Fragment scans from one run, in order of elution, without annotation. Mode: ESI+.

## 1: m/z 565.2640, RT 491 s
strong (>30%): 236.1815 548.1786 137.0669 394.2090 371.2043 214.0842 547.2892 428.1912 556.2786 137.1029 263.1052 176.1128 183.1075 265.1053

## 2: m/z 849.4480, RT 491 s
strong (>30%): 849.4498
medium (5-30%): 139.1048 524.4453 616.2813 697.4548 214.0966 649.4253 730.3798
weak (<5%): 824.9327 197.1587 332.1772 179.1470 335.1664 485.9260

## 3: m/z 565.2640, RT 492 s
strong (>30%): 548.3459 548.3855 343.1633 441.8043 345.1691 485.1442 324.2690 515.3323 161.1102 175.1091 422.7667 85.0826 143.0695 530.3154

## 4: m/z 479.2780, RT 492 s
strong (>30%): 124.0055 135.0842 461.2874 439.1639 337.1985 395.6777 438.1854 96.0839 116.1078 241.2126 341.1574 421.3053 332.2263 159.0059

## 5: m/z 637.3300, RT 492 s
strong (>30%): 637.3358 610.3152 631.0356
medium (5-30%): 583.3368 375.2505 322.0795 579.2960 510.2126 283.0703 423.2834 625.3286 613.3448 396.1656 576.3632

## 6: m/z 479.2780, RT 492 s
strong (>30%): 260.1376 433.6815 250.1809 417.3514 380.2121 238.1799 335.2158 344.1445 378.0809 385.2326 439.1962 291.1707 145.0979 161.0979

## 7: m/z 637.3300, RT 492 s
strong (>30%): 554.3134 492.2987 225.1180 335.2279 359.2299 463.5084 485.2218 454.1682 419.1855 275.1208 547.2734 389.2480 619.4048 152.0801

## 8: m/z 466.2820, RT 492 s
strong (>30%): 374.1664 294.1443 192.0582 343.1144 257.1725 303.1704 409.1790 100.0394 293.1670 345.1439 381.1671 152.1527 400.2921 126.0042

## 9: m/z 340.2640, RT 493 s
strong (>30%): 166.1066 195.1150 200.0735 239.1142 259.1305 157.0208 147.0330 319.1373 123.1280 140.1089 242.1757 267.1230 100.9640 133.1045

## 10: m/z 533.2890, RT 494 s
strong (>30%): 197.0586 207.0752 277.1278 474.2393 424.1263 335.1185 199.0986 442.6867 473.3167 177.0575 273.1158 217.0355 340.1746 184.0614

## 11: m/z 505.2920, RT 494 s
strong (>30%): 247.2328 345.2459 246.0575 329.0984 135.0835 347.2358 105.0745 447.2818 465.1602 249.1890 469.2781 461.2006 464.1584 394.2025

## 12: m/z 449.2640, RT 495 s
strong (>30%): 163.1057 366.2173 391.2448 165.0954 282.2419 390.2339 311.1868 431.2856 391.2619 107.0846 105.0700 245.1388 127.0754 379.0337

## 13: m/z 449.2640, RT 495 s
strong (>30%): 431.2720 305.2116 431.2483 409.2547 351.1317 272.1091 385.2480 253.1464 151.1156 350.1722 391.2557 432.2798 375.2614 305.2014

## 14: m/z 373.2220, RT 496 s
strong (>30%): 333.2228 105.0388 130.9932 149.0621 261.1350 191.0770 171.0582 182.1301 164.0721 355.2815 260.1984 77.0396 136.0728 313.0934

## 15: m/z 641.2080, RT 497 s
strong (>30%): 363.2225 623.3205 457.0671 292.1212 383.1045 478.2092 383.1180 423.0632 211.0294 504.7838 555.1948 298.0892 481.7205 358.1615

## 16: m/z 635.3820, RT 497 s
strong (>30%): 207.0698 610.3148 427.7178 574.1769 355.0879 97.0702 365.1800 224.1199 219.0849 561.2209 249.1425 310.1273 154.1315 381.2632

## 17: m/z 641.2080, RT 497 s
strong (>30%): 383.1150 383.0947 555.1787 384.1115 290.0524 161.0749 237.1356 326.2183
medium (5-30%): 237.1487 297.0681 396.2389 580.3279 89.0651 227.0788

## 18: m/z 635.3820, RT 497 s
strong (>30%): 635.3746 582.3177
medium (5-30%): 358.1671 589.1938 413.1138 89.0422 319.0823 613.6059 439.6669 576.3304 588.1401 519.2702 569.1410 599.4281

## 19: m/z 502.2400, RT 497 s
strong (>30%): 502.2444
medium (5-30%): 392.1493 317.1761 461.2280 415.2522 462.1699 235.1307 388.0551 197.0396 225.1129 341.1058 119.0905 323.1790 443.2454

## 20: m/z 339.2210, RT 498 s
strong (>30%): 95.0872 151.1186 223.1423 251.1575 154.1237 245.1553 225.1408 298.0959 223.0966 234.0862 155.1106 276.0680 157.1295 308.1078

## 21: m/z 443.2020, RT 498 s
strong (>30%): 443.2052 291.1633 402.2183 241.1262
medium (5-30%): 275.1770 323.1891 175.1486 259.1329 403.1595 231.1520 426.2433 231.1269 231.1364 324.1213

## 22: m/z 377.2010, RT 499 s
strong (>30%): 359.2261 319.1965 173.1392 341.1935 165.0539 195.0964 319.2251
medium (5-30%): 172.0924 302.1028 158.0722 207.2008 133.0989 295.1629 154.1616

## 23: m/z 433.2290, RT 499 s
strong (>30%): 383.1660 375.2126 295.1662 259.1295 355.1862 221.0932 415.0897 340.0343 387.2131 319.1823 290.1516 345.2389 393.2156 249.1952

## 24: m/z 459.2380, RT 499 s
strong (>30%): 337.1140 159.0319 281.1272 337.1248 342.1092 235.1315 213.0779 131.0578 296.0645 441.3954 279.1841 345.7384 117.0681 317.9610

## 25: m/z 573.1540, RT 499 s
strong (>30%): 207.0639 367.1441 229.0437 531.1703 367.1177 487.2228 207.1408 353.1574 355.1807 530.3243 192.1222 521.2654 122.0686 313.0879

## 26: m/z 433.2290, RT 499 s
strong (>30%): 185.1681 393.1290 375.2201 111.0864 327.1191 416.3287 295.1396 374.1698 387.2156 207.1769 415.2852 355.1800 415.1953 336.2270

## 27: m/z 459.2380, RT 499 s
strong (>30%): 459.2375 337.1154 174.0653 398.1685
medium (5-30%): 318.1523 418.2021 174.0496 249.1083 337.1290 354.1310 365.7211 227.1023 207.0635 338.1255

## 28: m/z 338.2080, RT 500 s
strong (>30%): 107.0930 111.0854 214.1745 175.1568 237.1581 251.1506 164.9965 126.0429 192.1461 238.1914 297.1842 187.1515 146.0884 189.1754

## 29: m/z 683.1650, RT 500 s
strong (>30%): 683.1567 433.2039
medium (5-30%): 133.0903 163.0585 381.0028 653.2590 336.2794 616.9927 335.7193 452.3110 665.4380 160.0793 375.1320 215.1277

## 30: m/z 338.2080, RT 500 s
strong (>30%): 257.1262 283.1996 221.1548 77.0360 115.0541 251.1746 147.0835 224.0768 111.1207 157.0816 195.1429 193.1702 190.1670 338.2097

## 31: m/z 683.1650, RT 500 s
strong (>30%): 683.1734
medium (5-30%): 532.2468
weak (<5%): 251.0960 286.1410 182.1598 544.2349 181.1246 491.2250 428.5042 657.6700 619.8665 155.0764 457.2917 643.3130

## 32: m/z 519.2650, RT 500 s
strong (>30%): 519.2671 323.1838 490.2720 289.1419 318.6999
medium (5-30%): 489.2445 113.0634 265.9922 93.0688 351.1753 479.1655 151.1168 441.2556 286.1272

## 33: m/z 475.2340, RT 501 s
strong (>30%): 309.2929 319.1580 187.1586 263.1637 429.2630 291.1554 257.1271 322.1725 235.1463 258.1370 249.1205 362.1913 360.3041 275.1557

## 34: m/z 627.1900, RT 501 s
strong (>30%): 157.0549 215.0889 191.0758 569.1781 175.1240 319.1845 265.1123 453.1576 572.8696 277.0698 215.0701 279.1335 325.1475 494.7419

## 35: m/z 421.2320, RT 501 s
strong (>30%): 363.2036 345.2489 339.1745 116.0538 375.2657 339.1939 149.0276 192.1237 322.1515 404.2668 403.2744 381.2093 133.1138 333.2402

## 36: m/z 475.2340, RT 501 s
strong (>30%): 368.2534 351.1895 263.1698 191.1434 235.1569 319.1584 264.1792 303.2010 152.1538 170.1242 393.1145 417.2596 123.0850 112.1155

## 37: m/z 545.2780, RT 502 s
strong (>30%): 185.0564 165.1649 349.2133 371.1978 404.2333 504.2786 159.0484 458.3066 208.1491 133.0998 137.0919 429.1997 83.0861 326.2963

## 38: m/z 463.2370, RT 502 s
strong (>30%): 291.1315 405.2289 317.1771 375.2532 422.2349 142.0260 103.0541 296.1388 366.1617 446.3078 227.1786 256.1005 250.1521 336.2103

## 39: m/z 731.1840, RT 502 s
strong (>30%): 346.1455 566.0024 521.2486 489.2541 445.2821 623.3184 417.1535 403.2749 411.1942 291.1941 380.1757
medium (5-30%): 109.0840 200.8988 477.2612

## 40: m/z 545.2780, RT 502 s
strong (>30%): 409.2344 459.1559 133.0716 357.0871 405.1693 442.1792 359.2107 234.1600 227.1293 359.0913 486.3055 431.2053 160.0783 235.1676

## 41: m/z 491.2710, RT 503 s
strong (>30%): 351.1805 319.1603 273.1597 355.2083 375.2506 323.1843 291.1569 431.2853 323.1972
medium (5-30%): 433.2525 357.1882 431.2291 308.1335 455.2272

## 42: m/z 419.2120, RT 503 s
strong (>30%): 160.0859 361.2315 303.1990 331.2329 159.0875 160.1224 135.0813 389.1101 125.1001 278.1443 294.1369 359.3073 220.1821 283.0824

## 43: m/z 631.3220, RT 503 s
strong (>30%): 631.3281
medium (5-30%): 490.1566 265.1036 567.8755 613.3569 280.2825 613.2823 355.1757 586.1813 454.2298 505.3140 240.1209 481.2706 265.1110

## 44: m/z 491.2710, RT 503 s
strong (>30%): 351.1837 291.1580
medium (5-30%): 412.2115 323.1873 211.0637 319.1510 419.2125 355.2106 374.1873 475.1830 81.0765 349.2001 405.2037 338.2096

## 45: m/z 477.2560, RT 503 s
strong (>30%): 477.2594 459.2888 210.1489 248.1967 248.2191 403.2508 349.2841 200.0960 248.2096 437.1883 459.2703
medium (5-30%): 280.1734 450.3208 129.0675

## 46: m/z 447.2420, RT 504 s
strong (>30%): 447.2463
medium (5-30%): 115.1002 389.2769 130.0718 346.2017 359.2596 219.1397 304.2727 289.1555 151.0846 389.2050 299.1245 120.0861 360.2100

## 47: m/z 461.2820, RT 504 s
strong (>30%): 154.1629 152.1539 323.0414 155.0383 339.1248 287.1350 387.1476 373.2914 147.0584 291.1996 79.0568 123.0844
medium (5-30%): 209.0435 421.2617

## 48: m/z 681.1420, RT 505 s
strong (>30%): 265.1031 599.9984
medium (5-30%): 211.1330 559.2560 582.1938 656.7245 534.2889 189.0561 337.2066 414.7034 224.0648 396.1671 526.2828 465.2294

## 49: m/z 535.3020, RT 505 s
strong (>30%): 247.0885 363.2285 288.1971 376.1069 473.3198 221.1145 433.3239 445.3029 269.8990 395.2048 265.0809 448.1754 84.0466 308.2022

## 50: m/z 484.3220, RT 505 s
strong (>30%): 185.1605 185.1500
medium (5-30%): 186.1529 186.1721 186.1620
weak (<5%): 404.3293 133.0832 387.8552 424.3190 130.0671 291.1248 149.1364 315.1821 389.1182

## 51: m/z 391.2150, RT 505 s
strong (>30%): 391.2154
medium (5-30%): 309.1664 362.2062 205.0887 139.0364 215.1268 163.1124 351.1773 303.2237 289.1200 277.1438 309.1862 275.0601 373.1762

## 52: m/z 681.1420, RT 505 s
strong (>30%): 265.1041 237.1274 448.2092 623.1187 420.2560 450.1933 303.9736 229.0566 447.1595 622.3145 266.1034 156.9724 636.2349 229.0401

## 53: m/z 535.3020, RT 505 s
strong (>30%): 153.0976 518.3452 114.0973 487.3046 229.1535 165.0607 123.1163 309.2014 157.0970 393.1511 401.1739 440.2566 313.1934 456.6838

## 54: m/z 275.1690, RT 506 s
strong (>30%): 133.1035 243.0787 243.1016 173.0500 119.0825 110.1109 105.0761 161.0960 78.0515 81.0683 146.1063 91.0510 105.0664 135.0767

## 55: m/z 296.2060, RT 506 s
strong (>30%): 252.1803 296.2102 199.0799 121.1062 95.0881 191.0840 253.1407 122.0822 179.0441 238.1632 278.1874 164.1243 137.0316 162.1297

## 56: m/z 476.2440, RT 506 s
strong (>30%): 377.1016 226.1209 155.1065 187.1021 457.2458 260.1458 367.2904 121.1059 276.1250 399.1210 263.1297 297.1937 316.1114 387.1286

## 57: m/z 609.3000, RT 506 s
strong (>30%): 289.1864 580.2881 575.2726 174.0601 374.7349 600.3191 235.1044 160.0756 297.1715 297.1577 356.0959 416.2049 495.3250 170.0567

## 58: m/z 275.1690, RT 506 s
strong (>30%): 105.0732 91.0533 119.0851 79.0565 147.1154 117.0676 83.0851 105.0672 107.0887 129.0714 131.0856 232.1235 246.1016 260.1304

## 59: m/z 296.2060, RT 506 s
strong (>30%): 269.1142 225.1518 110.0727 200.1539 268.1886 255.1834 97.1044 195.1111 196.1149 222.1198 186.1260 97.0637 160.0866 122.1003

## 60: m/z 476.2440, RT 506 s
strong (>30%): 453.7419 377.1079 395.1685 378.1133 131.0939 183.1165 222.1125 229.1351 360.9973 355.2599 235.1228 353.0867 415.2931 188.1122

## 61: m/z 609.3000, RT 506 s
strong (>30%): 609.2969 600.8403 221.1278
medium (5-30%): 213.0910 306.1246 591.3334 207.0635 226.1157 299.1243 580.8102 550.3146 592.3509 336.1455 592.3086

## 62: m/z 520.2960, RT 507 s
strong (>30%): 393.1703 394.1750 472.2049 409.1568 465.1746 140.0872 436.2496 235.2095 430.1865 383.1990 336.2641 360.2604 414.1801 130.0670

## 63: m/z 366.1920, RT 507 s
strong (>30%): 247.1381
medium (5-30%): 248.1341 325.1755 247.1246 285.0084 194.1335 145.1055 162.0761 163.1144 107.0933 97.0598 89.0624 70.0696 119.0903

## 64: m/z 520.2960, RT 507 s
strong (>30%): 393.1804 313.0957 335.2652 415.1464 520.2953 379.2281 472.2198 421.2764 233.1326 373.2024 438.2053 266.0945 393.1594 228.0271

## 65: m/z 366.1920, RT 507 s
strong (>30%): 247.1353 366.1941
medium (5-30%): 248.1445 149.0324 96.0819 133.1099 123.0787 152.0766 189.1278 189.1041 195.0526 149.1408 327.1881 124.0524

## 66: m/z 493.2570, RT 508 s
strong (>30%): 120.0816 219.1494 267.1430 247.1425
medium (5-30%): 295.1442 247.1592 352.1960 267.1577 171.1518 273.1962 219.1634 199.1461 184.0823 296.1539

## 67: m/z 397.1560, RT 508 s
strong (>30%): 281.1060
medium (5-30%): 341.1211 279.1239 175.1235 267.0545 342.2519 225.0492 360.1624 147.0831 319.2386 135.1230 171.9875 341.1012 188.0322

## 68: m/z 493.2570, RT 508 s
strong (>30%): 219.1505 247.1449 120.0821 295.1485 267.1471 199.1438
medium (5-30%): 267.1570 118.0974 321.1933 301.1914 125.1006 493.2592 268.1657 296.1459

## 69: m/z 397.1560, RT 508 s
strong (>30%): 281.1007 341.1234 281.0904 183.0637 107.0609 352.1994 193.0952
medium (5-30%): 207.0659 338.2025 162.1092 105.0667 339.2357 295.1119 156.0516

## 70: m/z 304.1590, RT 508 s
strong (>30%): 243.0986 246.2318 233.2279 95.0867 131.0920
medium (5-30%): 159.1277 195.1192 143.0872 109.0725 115.0563 149.1318 163.0374 245.1232 289.1040

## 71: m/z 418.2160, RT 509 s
strong (>30%): 203.1078 263.1312
medium (5-30%): 277.1422 235.1374 175.1128 231.1068 249.1495 235.1274 204.1092 281.1751 263.1169 278.1443 264.1302 278.1569

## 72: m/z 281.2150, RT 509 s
strong (>30%): 95.0901 81.0716 95.0850 109.0972 185.1250 264.1721 203.0471 81.0769 202.0486 133.0922 123.0744 93.0735 185.1146 227.1867

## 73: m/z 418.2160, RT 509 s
strong (>30%): 203.1072 263.1278 277.1390 277.1507
medium (5-30%): 235.1343 249.1504 281.1728 175.1121 204.1131 231.1051 264.1294 175.1198
weak (<5%): 309.1670 157.1158

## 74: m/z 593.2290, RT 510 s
strong (>30%): 311.1318
medium (5-30%): 225.1678 387.1660 544.4319 147.0487 410.2337 220.1223 388.1008 460.7320 575.3316 553.2004 413.2279 269.0897 425.0453

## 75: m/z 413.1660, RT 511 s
strong (>30%): 290.1349 291.1273 291.1444
medium (5-30%): 289.1381 297.0438 162.9798 163.9641 119.0838 161.9702 289.1251 149.0261 239.1441 337.1515 243.1534

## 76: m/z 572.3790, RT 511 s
strong (>30%): 185.1544
medium (5-30%): 186.1561 133.0837 89.0614 572.3759 133.0924
weak (<5%): 235.1402 334.1248 434.2101 363.1219 339.1756 479.6589

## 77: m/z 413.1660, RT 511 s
strong (>30%): 290.1354 291.1288
medium (5-30%): 397.1732 109.0679 245.1283 119.0836 373.1926 308.1500 191.1449 161.9706 289.1296 119.0755 373.2434 356.1065

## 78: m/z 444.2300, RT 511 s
strong (>30%): 241.1263 203.1058 113.9677 241.1161
medium (5-30%): 72.9055 263.1301 290.1439 430.2500 241.1478 185.1209 435.3427 203.1202 210.1938 185.1372

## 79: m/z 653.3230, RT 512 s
strong (>30%): 471.2966 597.3311 636.2938 624.3170 574.3336 613.3168 413.1306 517.3380 433.2397 367.2476 441.2521 71.0513 277.7997 161.0772

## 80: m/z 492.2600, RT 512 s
strong (>30%): 319.1632 351.1879 305.1537 275.1214 351.1671 323.1974
medium (5-30%): 390.2296 274.1578 406.8705 165.1448 389.3533 475.2347 194.9905 400.1872

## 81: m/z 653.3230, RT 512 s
strong (>30%): 653.3217
medium (5-30%): 515.9171 397.2104 117.0920 552.2906 552.3324 226.1910 426.2047 133.0910 570.6481 445.1886 622.3880 263.1748 623.1748

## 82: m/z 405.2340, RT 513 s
strong (>30%): 405.2294 390.1447 305.2017
medium (5-30%): 317.1944 284.2737 187.0795 376.1922 113.0607 145.1310 231.1463 295.1283 117.0747 179.0737 123.0822

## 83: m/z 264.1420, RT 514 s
strong (>30%): 221.1187 149.0250 235.1380 236.1510 235.1294 158.1135 248.1409 105.0681 246.1392 138.0834 163.0593 182.0778 196.9687
medium (5-30%): 205.1089

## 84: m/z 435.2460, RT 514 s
strong (>30%): 417.2567 251.1509 100.0848 201.2067 357.1973 395.2085 418.2889 251.0422 395.1859 373.2838 215.1287 331.2377 414.9898 281.1847

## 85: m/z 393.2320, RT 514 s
strong (>30%): 255.1559 335.2237 262.1294 191.1088 120.0905 291.1824 335.2672 374.2328
medium (5-30%): 238.2162 312.1424 203.1835 333.2109 139.0654 181.0600

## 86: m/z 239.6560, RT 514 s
strong (>30%): 200.2008
medium (5-30%): 88.0759 102.0917 116.1076
weak (<5%): 130.1235

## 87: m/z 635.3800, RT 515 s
strong (>30%): 635.3868
medium (5-30%): 358.2507 157.0876 595.0605 433.2644 538.7703
weak (<5%): 132.0208 503.1469 236.1666 435.3093 301.1068 578.2839 351.1823 476.1668

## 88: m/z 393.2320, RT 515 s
strong (>30%): 311.1295 393.2364 255.1588 141.0280
medium (5-30%): 333.1741 352.1954 262.2172 265.2061 126.0484 294.7484 123.1214 197.1121 261.1546 357.2163

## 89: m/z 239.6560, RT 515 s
strong (>30%): 200.2003
medium (5-30%): 88.0762 102.0912 116.1071
weak (<5%): 130.1206 74.0598

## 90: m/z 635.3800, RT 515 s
strong (>30%): 380.2236 563.8791 156.0390 188.0891 150.0423 604.3035 387.0724 521.2619 177.1224 162.0827 540.2731 349.2096 508.7866 464.3716

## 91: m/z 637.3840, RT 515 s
strong (>30%): 355.1859 215.1518 279.1001 546.8759 99.0442 502.1341 507.1606
medium (5-30%): 244.1055 295.2802 207.0715 397.1333 474.9995 153.0751 199.0172

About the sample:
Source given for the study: cover crops
Preparation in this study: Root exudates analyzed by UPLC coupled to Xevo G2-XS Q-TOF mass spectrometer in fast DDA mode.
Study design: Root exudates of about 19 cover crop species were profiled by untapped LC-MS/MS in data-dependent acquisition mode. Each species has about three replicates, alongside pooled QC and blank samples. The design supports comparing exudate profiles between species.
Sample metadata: material: root exudate
Title: CoverCrop RootExudates LCMS/MS DDA
MassIVE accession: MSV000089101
